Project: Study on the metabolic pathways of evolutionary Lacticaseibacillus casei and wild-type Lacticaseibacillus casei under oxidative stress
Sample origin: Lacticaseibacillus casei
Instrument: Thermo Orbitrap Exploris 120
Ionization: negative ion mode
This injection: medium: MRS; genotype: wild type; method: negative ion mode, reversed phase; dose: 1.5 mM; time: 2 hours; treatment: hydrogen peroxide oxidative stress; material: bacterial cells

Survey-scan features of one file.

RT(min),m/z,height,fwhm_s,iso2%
7.01,603.4650,5.8e5,21,-
7.02,75.0087,8.7e5,10,-
7.02,212.9109,4.0e5,19,-
7.03,89.0244,2.6e6,2,-
7.04,100.9388,8.1e5,2,-
7.04,100.9291,7.9e5,3,-
7.05,116.9212,1.3e6,3,-
7.06,89.0244,2.5e6,1,-
7.06,102.9320,2.7e6,2,-
7.06,826.5490,4.7e5,62,-
7.07,132.9235,2.3e6,19,-
7.07,100.9297,6.2e5,2,-
7.07,100.9379,8.4e5,21,-
7.08,116.9219,9.5e5,1,-
7.09,473.3061,1.4e6,3,10
7.09,246.9812,9.7e5,90,-
7.10,100.9291,5.6e5,3,-
7.10,132.8679,9.8e5,6,-
7.11,116.9220,8.6e5,1,-
7.12,100.9299,7.0e5,3,-
7.13,75.0087,6.1e5,3,-
7.13,100.9294,7.2e5,3,-
7.13,183.9344,4.7e5,18,-
7.14,102.9378,6.4e5,3,-
7.16,380.3169,9.3e5,3,-
7.18,116.9213,1.0e6,5,-
7.18,677.3521,4.2e5,5,-
7.18,102.9568,1.0e6,26,-
7.18,75.0087,7.2e5,3,-
7.18,102.9378,6.1e5,3,-
7.20,691.3672,5.2e5,10,-
7.20,339.1998,6.7e5,49,-
7.20,102.9378,6.4e5,4,-
7.21,118.9269,1.2e6,10,-
7.21,132.8679,8.5e5,4,-
7.23,100.9291,7.2e5,5,-
7.24,184.9160,7.6e5,25,-
7.25,100.9299,5.5e5,5,-
7.26,100.9365,1.8e6,2,-
7.27,716.5249,7.1e5,126,-
7.27,303.2000,1.1e6,27,-
7.27,284.8412,1.2e6,20,-
7.27,721.5030,9.2e5,124,-
7.28,89.0244,2.5e6,14,-
7.28,893.5761,5.2e5,11,-
7.28,885.5494,4.7e5,13,-
7.29,707.4871,7.4e5,130,-
7.29,834.5220,6.5e5,9,-
7.29,153.8685,5.0e5,4,-
7.30,118.9182,6.8e5,3,-
7.30,195.8109,5.1e5,2,-
7.30,197.8080,5.2e5,3,-
7.31,234.8199,8.3e5,3,-
7.31,328.9037,8.1e5,4,-
7.32,645.3262,4.4e5,10,-
7.32,835.5328,6.2e5,10,-
7.32,485.2825,4.9e5,13,-
7.33,833.5188,1.1e6,10,-
7.33,286.8411,5.6e5,6,-
7.33,100.9293,6.1e5,5,-
7.33,102.9379,5.8e5,9,-
7.34,89.0244,2.7e6,3,-
7.34,377.2728,1.0e6,6,-
7.34,260.9163,7.9e5,5,-
7.34,408.8469,1.0e6,4,73
7.35,330.8308,1.4e6,4,-
7.35,100.9302,6.8e5,3,-
7.35,104.9290,1.8e6,2,-
7.35,130.9397,8.0e5,4,-
7.35,558.7731,5.6e5,3,-
7.35,298.8652,4.2e5,3,-
7.35,492.7817,1.4e6,3,38
7.35,116.9213,7.3e5,4,-
7.35,296.8698,6.7e5,3,-
7.35,480.7571,6.3e5,3,62
7.35,440.7847,6.2e5,4,78
7.35,556.7777,5.4e5,3,-
7.35,90.9335,4.8e5,4,-
7.35,150.9345,4.5e5,4,-
7.36,89.0244,2.7e6,1,-
7.36,488.7903,2.4e6,3,107
7.36,344.8509,2.3e6,3,22
7.36,332.8265,1.6e6,4,41
7.36,366.7844,1.4e6,4,76
7.36,148.9391,1.3e6,4,-
7.36,638.7165,8.3e5,2,79
7.36,636.7213,5.4e5,2,-
7.36,514.7152,5.2e5,3,105
7.36,150.9165,4.2e5,4,-
7.36,104.9290,1.8e6,2,-
7.36,136.8947,9.7e5,5,-
7.36,189.9317,5.7e5,3,-
7.37,337.8624,6.3e5,3,-
7.37,174.8640,2.6e6,6,-
7.37,220.8491,7.5e5,6,-
7.38,176.8593,1.2e6,6,-
7.38,362.8753,6.1e5,6,-
7.38,472.8131,5.2e5,2,-
7.38,709.3278,4.5e5,5,-
7.38,322.8869,2.3e6,3,-
7.38,118.9269,2.0e6,4,-
7.38,470.8176,6.4e5,2,-
7.38,711.4001,5.7e5,3,-
7.39,231.9317,2.0e6,21,-
7.39,700.3223,1.5e6,5,-
7.39,324.8823,9.2e5,3,-
7.39,118.9327,7.3e5,3,-
7.39,187.9419,5.4e5,8,-
7.39,710.3927,4.8e5,3,-
7.39,923.5063,8.7e5,5,-
7.39,146.9613,7.6e5,3,-
7.39,348.8115,7.1e5,3,47
7.40,304.9141,1.1e6,3,-
7.40,320.7745,4.3e5,8,-
7.40,98.9392,2.5e6,4,-
7.40,247.8865,4.3e5,3,-
7.41,297.1531,8.4e5,10,-
7.41,300.8062,5.6e5,6,-
7.41,164.9273,5.2e5,5,-
7.42,75.0087,1.5e6,6,-
7.42,170.8333,1.2e6,3,-
7.42,116.9215,7.1e5,3,-
7.42,200.8810,4.3e5,5,-
7.42,236.8577,4.1e5,5,-
7.42,318.8168,9.3e5,6,-
7.42,172.8303,8.3e5,3,-
7.42,116.9240,8.1e5,2,-
7.42,168.8363,6.7e5,3,-
7.43,118.9327,1.3e6,2,-
7.43,174.8288,4.4e5,3,-
7.43,312.8362,9.9e5,6,-
7.43,257.8566,7.6e5,8,-
7.44,75.0087,1.6e6,3,-
7.44,208.8249,8.3e5,11,-
7.44,210.8210,4.9e5,8,-
7.44,207.8369,4.6e5,5,-
7.44,129.0194,8.2e5,23,-
7.45,205.8398,5.8e5,4,-
7.45,253.7938,1.0e6,5,86
7.45,88.0040,5.2e5,13,-
7.46,115.9208,3.3e6,4,-
7.46,277.7701,2.5e6,6,93
7.46,199.8511,1.6e6,7,8
7.46,241.7934,1.3e6,8,-
7.46,153.8686,1.0e6,11,-
7.46,281.7643,8.1e5,6,-
7.46,243.7905,7.6e5,8,-
7.46,155.8656,7.3e5,10,-
7.46,301.7275,6.3e5,3,-
7.46,132.9002,6.2e5,6,-
7.46,238.8359,4.6e5,4,-
7.46,293.7412,4.3e5,3,-
7.46,310.7466,4.3e5,4,-
7.46,137.8919,4.2e5,6,-
7.46,169.8340,4.1e5,8,-
7.46,136.8917,3.1e6,6,-
7.46,256.8464,1.6e6,6,-
7.46,318.7788,1.4e6,7,-
7.46,161.9137,7.6e5,5,-
7.46,308.7503,6.3e5,5,-
7.46,244.8488,6.2e5,5,-
7.46,443.6413,5.9e5,3,-
7.47,235.8201,2.0e6,3,-
7.47,418.7040,6.1e5,5,35
7.47,341.7185,2.3e6,4,65
7.47,135.8948,1.2e6,6,-
7.47,314.7845,1.1e6,3,-
7.47,417.7046,7.3e5,3,-
7.47,237.8172,6.3e5,3,-
7.47,198.8645,5.5e5,5,-
7.47,438.6863,4.6e5,3,-
7.48,236.8171,3.2e6,3,-
7.48,218.8531,2.4e6,10,-
7.48,399.7015,2.4e6,2,17
7.48,299.7763,1.6e6,4,10
7.48,416.7042,1.6e6,3,-
7.48,261.8510,1.3e6,10,-
7.48,201.8591,1.2e6,5,-
7.48,232.8254,9.2e5,2,-
7.48,441.6440,8.7e5,3,-
7.48,338.7608,7.5e5,4,-
7.48,397.7069,4.4e5,3,-
7.48,439.6862,4.0e5,3,-
7.49,101.0244,1.3e6,7,-
7.49,128.0353,8.4e5,13,-
7.50,84.9906,4.3e5,10,-
7.50,75.0087,1.9e6,1,-
7.51,101.9340,1.9e6,3,-
7.52,162.9824,7.6e5,9,-
7.52,119.9075,4.7e5,2,-
7.53,87.0087,1.7e6,10,-
7.55,75.0088,1.7e6,1,-
7.56,255.8223,4.4e5,9,-
7.56,163.8974,7.5e5,17,-
7.57,119.9076,7.5e5,8,-
7.57,131.0350,4.4e5,9,-
7.57,129.0193,6.6e5,1,-
7.57,115.9207,4.4e5,3,-
7.58,173.9262,6.5e5,22,-
7.58,87.0087,1.8e6,3,-
